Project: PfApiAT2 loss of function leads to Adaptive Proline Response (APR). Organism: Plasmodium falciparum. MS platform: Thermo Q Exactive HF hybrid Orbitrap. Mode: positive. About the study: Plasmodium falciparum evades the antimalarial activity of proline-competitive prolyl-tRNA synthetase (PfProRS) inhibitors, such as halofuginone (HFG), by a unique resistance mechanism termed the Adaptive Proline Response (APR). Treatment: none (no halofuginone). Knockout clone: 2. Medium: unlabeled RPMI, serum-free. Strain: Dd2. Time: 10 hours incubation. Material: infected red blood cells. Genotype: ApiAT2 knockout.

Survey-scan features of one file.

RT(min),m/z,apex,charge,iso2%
15.11,187.219,3.1e5,-,-
15.11,102.128,1.8e6,-,-
15.11,72.081,7.1e5,-,-
15.14,118.086,1.0e6,-,-
15.14,100.112,2.7e5,-,-
15.15,186.214,6.1e5,-,-
15.17,129.139,2.2e6,-,-
15.17,72.081,7.1e5,-,-
15.17,118.065,7.5e5,-,-
15.18,112.112,5.1e5,-,-
15.18,187.219,3.2e5,-,-
15.21,129.139,2.2e6,-,-
15.21,187.218,3.0e5,-,-
15.22,186.213,6.2e5,1,-
15.25,129.139,2.2e6,-,-
15.26,118.086,1.1e6,-,-
15.26,72.081,7.0e5,-,-
15.28,129.139,2.4e6,-,-
15.28,102.128,1.8e6,-,-
15.28,186.213,6.8e5,-,-
15.29,112.112,5.2e5,-,-
15.31,187.219,2.9e5,-,-
15.32,72.081,7.0e5,1,-
15.34,141.958,1.3e6,-,-
15.34,118.086,1.1e6,-,-
15.34,118.065,7.3e5,-,-
15.34,186.214,7.2e5,-,-
15.34,72.081,7.0e5,-,-
15.34,186.213,7.0e5,-,-
15.34,124.087,3.7e5,-,-
15.34,187.218,3.1e5,-,-
15.37,129.139,2.2e6,-,-
15.38,187.219,3.2e5,-,-
15.40,124.087,3.1e5,-,-
15.45,72.081,7.0e5,-,-
15.45,187.218,3.0e5,-,-
15.47,102.128,1.8e6,-,-
15.47,129.139,2.1e6,-,-
15.48,187.219,3.4e5,-,-
15.49,102.128,1.7e6,-,-
15.49,83.060,2.8e5,-,-
15.50,118.086,1.1e6,-,-
15.50,102.128,1.6e6,-,-
15.51,124.087,3.0e5,-,-
15.52,102.128,1.8e6,-,-
15.54,102.128,2.0e6,-,-
15.54,131.163,5.3e5,-,-
15.55,72.081,6.9e5,-,-
15.59,187.219,3.4e5,-,-
15.59,118.086,1.2e6,-,-
15.62,100.112,2.9e5,-,-
15.62,129.139,2.2e6,-,-
15.62,102.128,2.0e6,-,-
15.62,163.133,2.0e6,-,-
15.62,186.213,7.9e5,-,-
15.64,75.100,1.1e6,-,-
15.65,129.139,2.0e6,-,-
15.65,118.065,6.1e5,-,-
15.68,124.087,3.3e5,-,-
15.68,129.139,2.0e6,-,-
15.68,118.086,1.1e6,-,-
15.69,112.112,4.6e5,-,-
15.69,102.128,1.7e6,-,-
15.72,187.219,3.2e5,-,-
15.72,75.100,1.2e6,-,-
15.74,102.128,1.8e6,-,-
15.75,187.218,2.8e5,-,-
15.76,118.086,1.1e6,-,-
15.76,118.065,6.7e5,-,-
15.77,102.128,1.7e6,-,-
15.77,129.139,2.0e6,-,-
15.80,129.139,1.9e6,-,-
15.81,186.213,6.3e5,-,-
15.81,214.079,3.7e5,-,-
15.82,72.081,6.2e5,-,-
15.84,118.065,6.1e5,-,-
15.84,124.087,3.7e5,-,-
15.85,102.128,1.8e6,-,-
15.85,187.218,2.8e5,-,-
15.86,129.139,2.1e6,-,-
15.86,100.112,2.7e5,-,-
15.86,118.086,1.2e6,-,-
15.86,72.081,6.8e5,-,-
15.87,124.087,3.2e5,-,-
15.90,129.139,2.0e6,-,-
15.90,187.219,3.2e5,-,-
15.90,186.213,6.6e5,-,-
15.93,118.065,6.7e5,-,-
15.97,102.128,2.0e6,-,-
